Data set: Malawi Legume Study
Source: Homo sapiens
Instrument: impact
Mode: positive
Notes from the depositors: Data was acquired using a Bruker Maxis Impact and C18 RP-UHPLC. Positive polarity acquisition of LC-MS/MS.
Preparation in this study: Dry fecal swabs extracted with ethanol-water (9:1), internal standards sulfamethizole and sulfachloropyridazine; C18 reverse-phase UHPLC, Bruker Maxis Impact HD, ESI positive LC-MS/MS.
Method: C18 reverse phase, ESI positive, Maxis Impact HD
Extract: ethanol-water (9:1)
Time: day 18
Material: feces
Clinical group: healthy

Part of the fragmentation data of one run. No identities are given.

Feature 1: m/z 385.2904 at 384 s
(79.0581, 0.088) (85.0301, 0.109) (201.0011, 0.071) (217.0195, 0.076) (273.1746, 0.071) (326.2127, 0.067) (343.0855, 0.067) (366.3363, 0.067)
(383.3090, 0.083) (385.2911, 1.000)

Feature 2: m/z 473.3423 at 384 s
(117.0902, 0.159) (127.0338, 0.123) (202.0891, 0.100) (214.1078, 0.103) (218.0125, 0.120) (235.0887, 0.133) (359.1607, 0.120) (432.2056, 0.120)
(452.5477, 0.110) (473.3435, 1.000)

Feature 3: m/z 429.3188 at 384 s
(85.0308, 0.509) (130.0865, 0.091) (144.1012, 0.246) (178.7973, 0.108) (380.9056, 0.096) (404.0187, 0.094) (426.3585, 0.523) (427.2053, 0.158)
(427.3592, 1.000) (429.3161, 0.872)

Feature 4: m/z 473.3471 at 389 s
(107.0861, 0.066) (142.9636, 0.061) (144.1066, 0.061) (169.0952, 0.066) (222.9141, 0.061) (425.3140, 0.063) (426.2321, 0.074) (430.0062, 0.074)
(440.3636, 0.066) (473.3447, 1.000)

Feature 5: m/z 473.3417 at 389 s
(95.0886, 0.186) (115.0221, 0.120) (129.0997, 0.091) (163.1504, 0.094) (176.9988, 0.088) (203.0568, 0.097) (246.2392, 0.082) (246.9157, 0.082)
(400.1784, 0.085) (473.3448, 1.000)

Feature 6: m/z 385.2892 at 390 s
(85.0295, 0.064) (227.2068, 0.078) (231.0848, 0.064) (254.1242, 0.096) (285.8371, 0.089) (306.0262, 0.096) (359.0277, 0.066) (374.2110, 0.068)
(375.2655, 0.068) (385.2913, 1.000)

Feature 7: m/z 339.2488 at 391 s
(167.9592, 0.065) (207.0273, 0.073) (230.1412, 0.085) (238.1366, 0.085) (253.0040, 0.096) (272.8618, 0.093) (337.0702, 0.113) (337.1037, 1.000)
(337.2404, 0.082) (339.2455, 0.511)

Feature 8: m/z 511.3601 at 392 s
(104.0770, 0.132) (104.1077, 0.558) (124.9999, 0.234) (155.0153, 0.128) (184.0728, 1.000) (337.2729, 0.249) (338.2741, 0.125) (357.3336, 0.117)
(383.6763, 0.174) (511.3553, 0.826)

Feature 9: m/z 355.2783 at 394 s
(82.9464, 0.089) (90.9774, 0.070) (115.0623, 0.113) (135.1160, 0.086) (152.9591, 0.099) (179.9240, 0.089) (234.9343, 0.079) (294.1057, 0.076)
(328.0765, 0.156) (355.2781, 1.000)

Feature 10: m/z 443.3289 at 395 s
(85.1041, 0.089) (117.0916, 0.098) (183.1411, 0.120) (229.8589, 0.089) (298.1064, 0.098) (334.6752, 0.104) (402.6525, 0.104) (408.3455, 0.142)
(426.3698, 0.165) (443.3340, 1.000)

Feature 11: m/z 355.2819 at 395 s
(83.0886, 0.079) (95.0176, 0.161) (136.9326, 0.085) (234.1844, 0.131) (299.2182, 0.097) (313.3047, 0.088) (332.2977, 0.094) (338.3362, 0.094)
(353.2762, 0.119) (355.2793, 1.000)

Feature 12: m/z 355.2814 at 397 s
(77.0058, 0.078) (84.0110, 0.062) (243.1701, 0.060) (252.9734, 0.071) (331.0288, 0.104) (331.3080, 0.178) (332.2972, 0.098) (353.1581, 0.073)
(353.2354, 0.062) (355.2791, 1.000)

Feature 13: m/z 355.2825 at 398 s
(81.0717, 0.107) (121.0337, 0.107) (127.1176, 0.081) (199.1700, 0.078) (228.9802, 0.060) (265.1475, 0.063) (284.1340, 0.063) (312.9986, 0.072)
(331.3099, 0.112) (355.2806, 1.000)

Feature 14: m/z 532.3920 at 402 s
(114.0911, 0.076) (153.0904, 0.081) (233.0578, 0.084) (262.2477, 0.100) (300.2809, 0.095) (349.1849, 0.162) (471.2730, 0.081) (529.5150, 0.105)
(530.3644, 0.116) (532.3975, 1.000)

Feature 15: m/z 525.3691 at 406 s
(125.0000, 0.067) (184.0716, 1.000) (185.0744, 0.055) (341.3026, 0.247) (525.3615, 0.085)

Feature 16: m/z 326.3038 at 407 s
(111.0665, 0.083) (121.1007, 0.091) (135.1208, 0.112) (256.0490, 0.078) (265.2498, 0.104) (296.1790, 0.078) (308.2965, 0.251) (309.2831, 0.091)
(319.1333, 0.086) (326.3016, 1.000)

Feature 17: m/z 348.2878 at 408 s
(177.0846, 0.032) (267.1054, 0.029) (267.1603, 0.029) (282.8953, 0.035) (285.1766, 0.094) (285.2945, 0.028) (292.0869, 0.034) (303.1862, 0.162)
(326.1965, 0.040) (348.2842, 1.000)

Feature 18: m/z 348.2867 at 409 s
(151.0876, 0.039) (285.1685, 0.054) (303.1226, 0.065) (303.1470, 0.096) (303.1829, 0.458) (305.2354, 0.046) (319.7608, 0.046) (329.2691, 0.049)
(345.9153, 0.056) (348.2835, 1.000)

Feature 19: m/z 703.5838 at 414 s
(124.9994, 0.048) (184.0722, 1.000) (226.9480, 0.043) (566.5432, 0.118) (701.5276, 0.056) (703.5784, 0.145)

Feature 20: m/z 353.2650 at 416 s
(77.0075, 0.050) (121.0337, 0.058) (131.0910, 0.052) (182.9189, 0.052) (184.0721, 0.067) (289.1473, 0.050) (322.1432, 0.054) (322.2433, 0.052)
(331.2258, 0.069) (353.2651, 1.000)

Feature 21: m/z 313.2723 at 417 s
(81.0723, 0.060) (85.0286, 0.083) (95.0866, 0.208) (105.0337, 0.162) (120.0792, 0.083) (149.0609, 0.080) (281.2446, 0.066) (295.2548, 0.063)
(311.3046, 0.074) (313.2741, 1.000)

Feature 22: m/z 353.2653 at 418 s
(81.0708, 0.110) (86.0618, 0.097) (98.0639, 0.131) (145.1062, 0.093) (275.9438, 0.114) (314.1660, 0.138) (331.2109, 0.097) (331.2994, 0.169)
(338.3450, 0.093) (353.2654, 1.000)

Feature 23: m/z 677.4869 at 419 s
(184.0714, 0.277) (384.9669, 0.095) (536.5256, 0.092) (537.4687, 0.171) (538.5223, 0.571) (609.0720, 0.092) (635.8505, 0.112) (644.0759, 0.087)
(644.3864, 0.098) (677.4882, 1.000)

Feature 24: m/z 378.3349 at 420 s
(125.0066, 0.088) (185.0793, 0.094) (195.1281, 0.073) (216.2684, 0.073) (264.2548, 0.146) (301.7558, 0.070) (311.1830, 0.079) (344.7496, 0.073)
(376.8094, 0.070) (378.3321, 1.000)

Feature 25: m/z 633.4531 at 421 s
(264.2714, 0.229) (265.2677, 0.120) (274.0894, 0.125) (309.2619, 0.088) (454.2616, 0.146) (469.9908, 0.081) (524.2859, 0.094) (630.4410, 0.114)
(631.3697, 0.099) (633.4561, 1.000)

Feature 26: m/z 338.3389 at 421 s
(81.0767, 0.250) (101.0599, 0.219) (125.0986, 0.211) (162.1086, 0.203) (184.1668, 0.203) (242.0891, 0.250) (300.1381, 0.195) (321.3086, 0.336)
(324.2683, 0.187) (338.3381, 1.000)

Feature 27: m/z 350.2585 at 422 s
(176.1376, 0.103) (223.0529, 0.144) (231.1475, 0.165) (239.2403, 0.222) (240.9705, 0.115) (267.0825, 0.103) (313.1924, 0.099) (331.2195, 0.214)
(334.2186, 0.103) (350.2598, 1.000)

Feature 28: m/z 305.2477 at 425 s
(93.0454, 0.117) (93.0699, 0.149) (119.0827, 0.172) (121.1023, 0.152) (135.1172, 0.149) (147.1176, 0.221) (149.0940, 0.181) (181.1211, 0.117)
(208.1397, 0.152) (305.2442, 1.000)

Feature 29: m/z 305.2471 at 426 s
(81.0710, 0.149) (93.0719, 0.110) (95.0867, 0.128) (119.0857, 0.109) (137.1325, 0.145) (207.1352, 0.135) (221.1528, 0.162) (245.2254, 0.172)
(287.2368, 0.114) (305.2445, 1.000)

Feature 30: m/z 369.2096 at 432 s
(184.0692, 0.853) (185.0685, 0.588) (247.0188, 0.618) (299.6739, 0.618) (301.2126, 0.971) (309.2169, 0.794) (311.2064, 0.794) (317.1998, 0.618)
(351.1541, 0.677) (369.2076, 1.000)

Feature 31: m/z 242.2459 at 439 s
(82.9486, 0.089) (110.1073, 0.100) (151.1189, 0.244) (168.9844, 0.094) (195.1069, 0.145) (207.0856, 0.089) (224.2407, 0.272) (225.0494, 0.106)
(242.2456, 1.000)

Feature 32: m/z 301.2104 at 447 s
(80.9473, 0.084) (85.1032, 0.084) (86.1033, 0.101) (97.1023, 0.101) (100.1199, 0.087) (139.9314, 0.081) (258.2480, 0.361) (276.2503, 0.133)
(299.1371, 0.104) (301.2101, 1.000)

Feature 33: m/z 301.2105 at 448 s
(109.1026, 0.010) (126.1034, 0.012) (164.1394, 0.009) (219.8970, 0.010) (240.2388, 0.021) (257.2345, 0.022) (258.2491, 0.127) (276.2596, 0.029)
(299.1048, 0.009) (301.2102, 1.000)

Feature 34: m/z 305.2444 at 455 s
(118.0843, 0.057) (152.0056, 0.078) (172.9926, 0.054) (184.0730, 0.060) (216.8700, 0.080) (303.1346, 0.073) (305.2436, 1.000)

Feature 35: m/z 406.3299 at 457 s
(155.0092, 0.059) (184.0759, 0.109) (196.0732, 0.106) (239.0207, 0.053) (240.0867, 0.053) (360.3308, 0.097) (361.3189, 0.136) (365.1743, 0.091)
(384.1118, 0.074) (406.3316, 1.000)

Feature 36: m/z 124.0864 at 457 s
(112.0369, 0.071) (124.0872, 1.000)

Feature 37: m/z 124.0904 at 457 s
(82.0652, 0.065) (83.0615, 0.086) (102.9511, 0.049) (124.0878, 1.000)

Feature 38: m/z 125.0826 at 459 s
(116.9783, 0.137) (118.9697, 0.164) (125.0851, 1.000)

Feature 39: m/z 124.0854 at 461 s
(83.0610, 0.055) (84.0588, 0.055) (124.0873, 1.000)

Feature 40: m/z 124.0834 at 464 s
(83.0619, 0.037) (91.9619, 0.055) (115.9650, 0.059) (124.0866, 1.000)

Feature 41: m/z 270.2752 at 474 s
(81.0623, 0.061) (115.9617, 0.069) (121.0496, 0.069) (209.0946, 0.099) (226.2153, 0.052) (241.1529, 0.094) (245.9431, 0.074) (250.9580, 0.066)
(264.9789, 0.058) (270.2777, 1.000)

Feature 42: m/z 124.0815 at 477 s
(84.0427, 0.453) (97.0754, 0.453) (108.0164, 0.377) (116.9702, 1.000)

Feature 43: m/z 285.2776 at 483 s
(85.1050, 0.064) (89.0622, 0.042) (97.1011, 0.068) (103.0811, 0.045) (107.0701, 0.039) (121.1049, 0.053) (177.1403, 0.048) (215.2059, 0.053)
(267.2599, 0.064) (285.2759, 1.000)

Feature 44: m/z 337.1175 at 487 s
(83.0252, 0.073) (113.0585, 0.085) (128.1085, 0.076) (200.9370, 0.067) (205.9019, 0.100) (283.0569, 0.069) (298.2104, 0.112) (298.3080, 1.000)
(334.0181, 0.067) (335.2214, 0.067)

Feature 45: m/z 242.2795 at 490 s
(85.1017, 0.085) (99.1213, 0.085) (107.0872, 0.055) (149.0743, 0.055) (182.8910, 0.045) (184.8853, 0.108) (198.1861, 0.083) (202.8521, 0.045)
(227.8491, 0.040) (242.2812, 1.000)

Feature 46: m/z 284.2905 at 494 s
(116.9663, 0.120) (201.0775, 0.089) (214.9883, 0.061) (216.9122, 0.109) (216.9834, 0.084) (219.9823, 0.064) (235.8989, 0.075) (245.8680, 0.064)
(261.8913, 0.059) (284.2918, 1.000)

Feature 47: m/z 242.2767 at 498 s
(99.1184, 0.634) (126.0261, 0.659) (127.1507, 0.708) (133.9731, 0.781) (154.0756, 0.683) (158.9677, 0.683) (175.9504, 0.585) (184.8903, 1.000)
(226.1253, 0.610) (230.0416, 0.585)

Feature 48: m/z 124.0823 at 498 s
(83.0600, 0.583) (115.9677, 1.000)

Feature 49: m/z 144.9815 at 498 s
(117.9590, 0.051) (121.9658, 1.000) (131.9629, 0.113) (134.9606, 0.049) (144.9829, 0.227)

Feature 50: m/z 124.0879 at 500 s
(83.0617, 0.014) (116.9687, 0.013) (124.0866, 1.000)

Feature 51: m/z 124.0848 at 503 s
(107.0636, 0.023) (116.9707, 0.017) (124.0867, 1.000)

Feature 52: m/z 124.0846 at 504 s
(84.0459, 0.030) (102.9569, 0.012) (112.9497, 0.011) (116.9721, 0.021) (124.0868, 1.000)

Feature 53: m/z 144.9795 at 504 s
(103.9397, 0.043) (121.9658, 1.000) (122.9638, 0.078) (131.9610, 0.135) (144.9810, 0.195)

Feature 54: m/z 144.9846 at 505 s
(104.0451, 0.074) (121.8849, 0.045) (121.9654, 1.000) (122.9688, 0.061) (125.9686, 0.047) (131.9617, 0.149) (135.9590, 0.051)

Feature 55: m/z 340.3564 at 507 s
(155.0973, 0.053) (163.0720, 0.106) (184.0729, 0.057) (188.0817, 0.053) (191.1726, 0.051) (195.2152, 0.068) (208.2112, 0.055) (296.1604, 0.061)
(337.1393, 0.068) (340.3552, 1.000)

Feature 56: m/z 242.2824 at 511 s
(85.1019, 0.122) (115.9662, 0.045) (141.9357, 0.053) (165.0749, 0.053) (177.1013, 0.045) (193.1602, 0.055) (224.2131, 0.084) (242.2803, 1.000)

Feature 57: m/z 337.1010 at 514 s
(82.9472, 0.060) (85.1039, 0.078) (128.1038, 0.065) (153.1264, 0.053) (177.1647, 0.065) (203.0951, 0.070) (208.9070, 0.053) (298.2678, 0.058)
(310.8566, 0.095) (337.1038, 1.000)

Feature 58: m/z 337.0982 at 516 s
(121.0978, 0.966) (218.8624, 0.689) (221.2196, 0.621) (238.8730, 0.621) (254.9876, 1.000) (272.8047, 0.931) (298.2950, 0.724) (300.8008, 1.000)
(308.1180, 0.724) (335.1761, 0.862)

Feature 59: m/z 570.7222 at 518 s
(95.0838, 0.081) (184.8821, 0.095) (200.1230, 0.086) (300.2858, 0.294) (346.7935, 0.090) (354.8000, 0.076) (412.7816, 0.078) (506.9121, 0.086)
(568.5654, 0.333) (570.7158, 1.000)

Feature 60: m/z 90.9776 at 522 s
(79.0029, 0.412) (88.0062, 1.000)

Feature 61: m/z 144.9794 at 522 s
(121.9649, 1.000) (123.9660, 0.049) (131.9630, 0.170) (144.9796, 0.216)

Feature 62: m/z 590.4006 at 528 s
(184.8915, 0.084) (204.0888, 0.081) (258.8994, 0.073) (284.8116, 0.093) (285.8071, 0.087) (310.3107, 0.107) (422.8734, 0.084) (587.5466, 1.000)
(588.5492, 0.442) (590.4033, 0.572)

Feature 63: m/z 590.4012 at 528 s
(117.0922, 0.081) (184.8892, 0.069) (284.8085, 0.123) (310.3123, 0.070) (352.8046, 0.092) (456.8440, 0.071) (587.5469, 1.000) (588.3947, 0.129)
(588.5472, 0.479) (590.3983, 0.662)

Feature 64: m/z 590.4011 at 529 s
(90.9774, 0.101) (184.8847, 0.052) (273.1923, 0.073) (284.8100, 0.091) (352.7950, 0.057) (515.8463, 0.046) (587.5499, 0.824) (588.4805, 0.088)
(588.5483, 0.528) (590.4003, 1.000)

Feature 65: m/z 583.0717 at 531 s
(80.9548, 0.619) (99.0793, 0.460) (175.1301, 1.000) (190.8985, 0.746) (215.1342, 0.508) (219.0929, 0.730) (233.1615, 0.476) (247.8063, 0.492)
(272.1578, 0.460) (325.0111, 0.635)

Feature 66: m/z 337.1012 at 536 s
(167.9169, 0.076) (187.9338, 0.082) (190.9034, 0.056) (205.1946, 0.082) (269.1254, 0.051) (269.8941, 0.065) (282.1256, 0.048) (290.9458, 0.045)
(335.2518, 0.059) (337.1027, 1.000)

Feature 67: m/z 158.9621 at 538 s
(88.0516, 0.055) (90.9545, 0.093) (90.9779, 1.000) (91.9804, 0.088) (118.0694, 0.047) (135.9723, 0.099) (158.9610, 0.137)

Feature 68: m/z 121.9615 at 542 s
(120.9765, 0.056) (121.9652, 1.000) (122.0711, 0.197) (122.0925, 0.130)

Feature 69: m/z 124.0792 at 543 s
(83.0600, 1.000) (105.0076, 0.814)

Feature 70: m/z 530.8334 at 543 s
(90.9775, 0.335) (92.1222, 0.087) (104.9902, 0.096) (158.9639, 0.260) (184.8871, 0.233) (190.9044, 0.128) (191.9014, 0.128) (226.9522, 1.000)
(362.9217, 0.131) (446.7159, 0.157)

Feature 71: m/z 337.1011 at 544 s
(125.0947, 0.052) (135.0034, 0.054) (170.9568, 0.041) (188.9056, 0.063) (191.9115, 0.047) (207.2053, 0.079) (222.0996, 0.090) (238.1059, 0.045)
(281.1567, 0.077) (337.1033, 1.000)

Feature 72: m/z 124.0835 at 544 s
(83.0625, 0.012) (84.0532, 0.031) (116.9725, 0.015) (124.0863, 1.000)

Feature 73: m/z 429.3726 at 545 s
(90.9787, 0.563) (158.9619, 0.188) (165.0895, 0.391) (190.8986, 0.111) (191.1049, 0.140) (219.1342, 0.053) (226.9496, 0.479) (427.2995, 0.156)
(427.3390, 0.089) (429.3677, 1.000)

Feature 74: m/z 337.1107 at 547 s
(163.1470, 0.970) (222.2174, 0.606) (269.0788, 1.000)

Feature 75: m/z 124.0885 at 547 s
(83.0638, 0.043) (107.0618, 0.015) (116.9731, 0.019) (122.0703, 0.010) (124.0864, 1.000)

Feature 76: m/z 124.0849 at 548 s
(83.0625, 0.011) (124.0866, 1.000)

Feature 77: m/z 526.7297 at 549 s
(80.9475, 0.072) (90.9770, 0.126) (158.9568, 0.062) (184.8879, 0.115) (190.9020, 1.000) (208.9118, 0.109) (209.0011, 0.064) (226.9486, 0.183)
(256.9026, 0.072) (357.1487, 0.085)

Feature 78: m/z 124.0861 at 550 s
(84.0654, 0.005) (124.0865, 1.000)

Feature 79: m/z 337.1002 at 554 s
(107.9607, 0.069) (147.1097, 0.069) (152.0071, 0.196) (169.0298, 0.078) (177.0264, 0.101) (184.8907, 0.072) (203.0645, 0.063) (207.2012, 0.063)
(276.2134, 0.115) (337.1045, 1.000)

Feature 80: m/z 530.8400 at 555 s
(90.9775, 0.252) (158.9616, 0.359) (190.9052, 0.097) (224.8819, 0.092) (226.9473, 1.000) (227.9539, 0.183) (284.8158, 0.099) (324.8118, 0.084)
(461.0269, 0.099) (530.8363, 0.086)

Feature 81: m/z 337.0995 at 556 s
(97.1014, 0.524) (144.9814, 0.524) (184.8864, 0.619) (190.8979, 0.547) (203.0505, 0.667) (216.0782, 0.785) (267.1193, 0.643) (277.1073, 0.500)
(282.2599, 0.691) (335.2238, 1.000)

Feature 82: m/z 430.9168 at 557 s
(90.9775, 0.562) (120.9882, 0.103) (158.9637, 0.248) (164.1165, 0.094) (184.8897, 0.165) (193.1229, 0.103) (226.9504, 1.000) (286.9892, 0.116)
(429.2693, 0.103) (429.3205, 0.116)

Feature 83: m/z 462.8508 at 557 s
(90.9776, 0.470) (123.0445, 0.067) (158.9648, 0.440) (159.9672, 0.086) (161.0168, 0.062) (190.8350, 0.083) (226.9490, 1.000) (256.9598, 0.097)
(296.9980, 0.056) (404.2053, 0.058)

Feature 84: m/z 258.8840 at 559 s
(90.9782, 1.000) (108.9918, 0.093) (118.8682, 0.049) (120.9904, 0.065) (190.9064, 0.123) (217.1171, 0.062) (241.0945, 0.077) (257.1011, 0.093)
(257.2615, 0.114)

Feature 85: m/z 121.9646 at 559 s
(80.9402, 0.056) (121.9663, 1.000)

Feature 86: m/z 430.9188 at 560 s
(86.9296, 0.096) (90.9779, 0.301) (95.0874, 0.090) (158.9646, 0.156) (165.0903, 0.076) (176.9749, 0.071) (226.9509, 1.000) (294.9351, 0.109)
(429.2758, 0.219) (429.3726, 0.074)

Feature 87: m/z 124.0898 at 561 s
(74.9808, 0.007) (83.0617, 0.020) (84.0585, 0.006) (115.9591, 0.008) (124.0868, 1.000)

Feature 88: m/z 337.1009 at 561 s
(184.8820, 0.059) (191.8958, 0.062) (236.9415, 0.048) (268.9969, 0.059) (270.9796, 0.090) (279.1232, 0.045) (291.2545, 0.054) (307.3811, 0.135)
(335.2190, 0.124) (337.1019, 1.000)

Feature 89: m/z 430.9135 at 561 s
(90.9774, 0.439) (158.9624, 0.234) (163.1124, 0.114) (166.0997, 0.080) (226.9210, 0.076) (226.9503, 1.000) (294.9362, 0.096) (296.1504, 0.080)
(362.9258, 0.073) (429.2784, 0.138)

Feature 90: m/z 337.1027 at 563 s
(147.0540, 0.078) (169.0325, 0.038) (180.9837, 0.061) (251.1297, 0.055) (335.1374, 0.048) (335.1947, 0.118) (335.2994, 0.040) (337.1039, 1.000)

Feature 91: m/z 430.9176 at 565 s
(90.9769, 0.290) (158.9605, 0.281) (206.1384, 0.119) (226.9500, 1.000) (252.8719, 0.106) (301.1401, 0.119) (428.1925, 0.097) (428.2982, 0.126)
(429.3058, 0.135) (429.3655, 0.271)

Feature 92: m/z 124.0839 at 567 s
(83.0609, 0.010) (84.0635, 0.009) (107.0631, 0.010) (108.0586, 0.016) (115.9655, 0.010) (124.0864, 1.000)

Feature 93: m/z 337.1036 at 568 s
(125.0203, 0.033) (146.9991, 0.027) (156.9946, 0.025) (175.1051, 0.022) (207.1005, 0.028) (268.9601, 0.032) (288.8652, 0.022) (335.1685, 0.019)
(335.2194, 0.034) (337.1039, 1.000)

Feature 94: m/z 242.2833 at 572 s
(85.1030, 0.091) (107.9687, 0.115) (124.0890, 0.049) (135.9870, 0.037) (158.9641, 0.058) (161.0932, 0.037) (165.1087, 0.085) (188.1124, 0.050)
(213.1009, 0.039) (242.2816, 1.000)

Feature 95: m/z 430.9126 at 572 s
(90.9779, 0.294) (158.9623, 0.225) (184.8872, 0.055) (190.9039, 0.050) (226.9481, 1.000) (244.8441, 0.050) (264.8855, 0.050) (429.2852, 0.065)
(429.3221, 0.100) (429.3721, 0.079)

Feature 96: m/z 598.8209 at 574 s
(90.9782, 0.246) (158.9607, 0.571) (184.8880, 0.169) (226.9482, 1.000) (258.8828, 0.137) (294.9403, 0.251) (362.9235, 0.161) (379.8334, 0.101)
(430.9323, 0.107) (596.3932, 0.126)

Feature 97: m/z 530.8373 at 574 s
(90.9787, 0.353) (120.9929, 0.066) (136.0107, 0.052) (158.9633, 0.162) (190.0138, 0.051) (225.8466, 0.051) (226.9480, 1.000) (227.9610, 0.080)
(295.8866, 0.054) (357.8619, 0.066)

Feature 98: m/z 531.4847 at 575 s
(90.9778, 0.185) (158.9615, 0.317) (189.0150, 0.038) (226.9494, 0.835) (352.8042, 0.035) (362.9267, 0.058) (529.3804, 0.035) (531.4863, 1.000)

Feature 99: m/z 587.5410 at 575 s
(158.9643, 0.165) (184.8887, 0.102) (216.9164, 0.112) (226.9460, 0.303) (328.9835, 0.086) (352.8936, 0.188) (448.8051, 0.104) (584.3939, 0.099)
(585.5570, 0.097) (587.5496, 1.000)

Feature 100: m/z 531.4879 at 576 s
(90.9767, 0.116) (158.9626, 0.155) (226.9500, 0.623) (362.9222, 0.061) (529.3582, 0.027) (531.4849, 1.000)
